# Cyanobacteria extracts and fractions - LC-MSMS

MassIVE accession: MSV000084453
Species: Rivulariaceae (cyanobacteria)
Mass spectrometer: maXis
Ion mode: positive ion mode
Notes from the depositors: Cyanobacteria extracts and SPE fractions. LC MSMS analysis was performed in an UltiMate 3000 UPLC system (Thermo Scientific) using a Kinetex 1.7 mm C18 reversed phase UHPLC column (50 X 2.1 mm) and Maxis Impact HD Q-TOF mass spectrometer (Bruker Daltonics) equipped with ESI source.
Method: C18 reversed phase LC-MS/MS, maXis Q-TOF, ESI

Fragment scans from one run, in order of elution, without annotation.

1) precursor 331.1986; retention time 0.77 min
above 60% of base peak | 331.1979	163.0488
5-25% | 257.1139	239.1034	177.0658	165.0647
below 5% | 164.0503

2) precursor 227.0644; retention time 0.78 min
above 60% of base peak | 167.0368
25-60% | 185.0497
5-25% | 168.0400	163.0495	140.0232
below 5% | 186.0512

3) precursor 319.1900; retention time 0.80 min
above 60% of base peak | 261.1444	229.1159
5-25% | 262.1487	230.1202
below 5% | 163.0488

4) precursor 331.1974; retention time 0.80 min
above 60% of base peak | 163.0489
25-60% | 331.1973
5-25% | 177.0662	165.0655	164.0507
below 5% | 239.1085	195.0781

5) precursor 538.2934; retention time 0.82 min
above 60% of base peak | 538.2936
5-25% | 133.0583
below 5% | 536.2873	536.1893	535.7911	535.2824	535.2311	355.0627	299.0486	284.9936	223.0471	221.1212	188.0810	177.0897	166.0665	144.0513	134.0607	89.0256

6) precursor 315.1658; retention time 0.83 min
above 60% of base peak | 163.0489
25-60% | 177.0660
5-25% | 283.1665	164.0510
below 5% | 209.0948

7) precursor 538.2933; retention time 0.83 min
above 60% of base peak | 538.2941
5-25% | 355.0610	133.0594
below 5% | 536.2679	535.7919	535.2872	369.1757	356.0622	299.0473	284.9963	267.0987	225.0347	223.0438	188.0803	177.0880	166.0659	144.0507	89.0261

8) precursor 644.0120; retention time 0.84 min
above 60% of base peak | 369.1781
25-60% | 337.1478
5-25% | 644.0119	642.2911	613.2203	602.0182	416.0808	380.1329	370.1807	355.0605	333.1044	306.1267	299.0487	293.1207	273.0989	237.0633	223.0446	209.0723

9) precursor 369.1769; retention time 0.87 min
above 60% of base peak | 369.1772
25-60% | 337.1476	291.1586	259.1279
5-25% | 367.2103	313.9246	299.0515	292.1642	284.9965	263.0758	260.1333	235.0901	157.0754	133.0721	123.0524	119.0567	105.0398	81.0350

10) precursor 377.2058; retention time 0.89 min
above 60% of base peak | 177.0659
25-60% | 207.0793	163.0490
5-25% | 239.1085	178.0680

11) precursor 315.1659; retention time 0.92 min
above 60% of base peak | 163.0489
25-60% | 177.0668
5-25% | 285.1535	284.1142	283.1662	240.0852	236.0720	207.0791	178.0261	173.0722	164.0518	147.0892	133.0732	119.0571
below 5% | 218.0628	192.0473	105.0401	93.0372

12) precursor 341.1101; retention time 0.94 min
above 60% of base peak | 237.0193
25-60% | 341.1131
5-25% | 309.0853	271.0764	268.1187	234.0638	220.0350	216.0895	206.0592	201.0726	195.0487	192.0462	177.0642	177.0439	176.9880	163.0499	138.0290	73.0266

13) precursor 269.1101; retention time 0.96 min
above 60% of base peak | 237.0811
25-60% | 120.0265
5-25% | 238.0835	195.0670	177.0557

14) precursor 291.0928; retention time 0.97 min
above 60% of base peak | 204.1193
5-25% | 291.0931	289.1769	261.1133	259.0640	258.0948	223.1358	222.1325	219.0289	218.0264	185.9943	176.1217	120.0507	105.0359	93.0208
below 5% | 233.1094	218.1136	147.0853

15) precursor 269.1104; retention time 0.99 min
above 60% of base peak | 237.0811
25-60% | 120.0267
5-25% | 238.0834	195.0666	177.0555

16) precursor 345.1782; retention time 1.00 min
above 60% of base peak | 177.0656	163.0488
5-25% | 343.2161	315.1833	313.1413	311.0945	285.1116	246.0569	245.0777	209.0944	207.0814	206.0554	177.0341	164.0478	150.0282	108.0495	105.0363
below 5% | 122.0291

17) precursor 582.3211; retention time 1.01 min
above 60% of base peak | 582.3215
below 5% | 580.2917	579.8205	579.3132	558.0079	549.2764	337.1480	277.0742	265.1480	232.1119	221.1221	210.0939	188.0824	177.0884	166.0676	144.0517	133.0587	89.0269

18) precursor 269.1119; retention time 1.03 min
above 60% of base peak | 237.0808
25-60% | 120.0266
5-25% | 259.0810	238.0846	227.9874	195.0668	177.0645	148.0167	139.0476	135.0192	109.0461	107.0160	96.0115
below 5% | 267.1053	242.1262	240.1072	165.0625	121.0359

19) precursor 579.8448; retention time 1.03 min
above 60% of base peak | 177.0890
25-60% | 221.1187	210.0973	166.0651	133.0592	89.0251
5-25% | 577.2440	551.2664	550.1976	545.2429	393.1487	325.1165	322.1534	310.1060	293.1248	254.1239	188.0827	155.0761

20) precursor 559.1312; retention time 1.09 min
above 60% of base peak | 559.1307
5-25% | 527.2112	464.1465	423.1061	362.1507	301.0983	285.0672	283.1369	225.0900	223.0467	207.0801	195.0800	181.0590	177.0640	151.0487	86.0618
below 5% | 286.1049	225.0394

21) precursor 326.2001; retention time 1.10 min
above 60% of base peak | 105.0388
25-60% | 326.1997
5-25% | 106.0428

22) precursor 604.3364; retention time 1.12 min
above 60% of base peak | 604.3367
below 5% | 602.3330	601.8185	601.3217	600.7999	569.2060	337.1503	283.1558	265.1528	221.1162	210.0939	199.0746	188.0841	177.0905	166.0673	144.0514	133.0585	89.0255

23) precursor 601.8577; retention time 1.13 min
above 60% of base peak | 177.0902	133.0583
25-60% | 600.3091	188.0805	166.0663	144.0514	89.0261
5-25% | 600.2673	598.8311	574.2001	567.1783	345.1328	265.1514	263.1211	232.1101	221.1201	134.0596	131.0432

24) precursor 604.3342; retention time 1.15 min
above 60% of base peak | 604.3355
below 5% | 602.3244	601.3213	601.2361	588.2346	342.0717	337.1526	337.0599	277.0823	221.1204	188.0829	178.0910	177.0903	166.0651	144.0519	134.0623	133.0574	89.0259

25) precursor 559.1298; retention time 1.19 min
above 60% of base peak | 559.1277
5-25% | 557.2808	556.2773	302.1269	283.1397	207.0770	195.0809	177.0656	163.0479	152.0448
below 5% | 380.1734	344.1156	299.0526	297.0774	285.1123	284.1082	284.0581	208.0802

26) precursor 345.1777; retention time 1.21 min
above 60% of base peak | 183.1136
25-60% | 177.0662	163.0472
5-25% | 343.1296	315.1622	207.0802	184.1182	105.0388
below 5% | 303.1463	297.0912	269.1116	261.0474	190.0209	178.0636	154.0258

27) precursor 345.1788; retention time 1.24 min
above 60% of base peak | 183.1139
25-60% | 177.0653	163.0487
5-25% | 243.0492	228.0951	184.1171	168.0791
below 5% | 313.0975	311.0931	257.1051	200.1005	176.9867	147.0911	135.0791	81.0365

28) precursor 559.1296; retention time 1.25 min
above 60% of base peak | 559.1294
5-25% | 557.2638	231.0431	207.0764	177.0661	163.0488	138.0293
below 5% | 557.3214	366.8786	301.0485	294.0613	283.1325	283.0336	253.1237	233.0474	195.0793	165.0651	164.0554

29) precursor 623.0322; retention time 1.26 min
above 60% of base peak | 623.0321	540.0041
25-60% | 558.0153	477.9846
5-25% | 541.0089	475.9893	457.9781	455.9835	415.9661	413.9706	393.9638	351.9502	331.9431	289.9305
below 5% | 478.9868	373.9570	353.9469	269.9226

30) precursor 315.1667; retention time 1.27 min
above 60% of base peak | 315.1658
5-25% | 283.1650	255.1382	241.1402	197.1122	177.0674	161.1070	151.0501	147.0919	145.0769	133.0732	119.0564	107.0546	105.0375	93.0379	91.0192	81.0354	79.0175
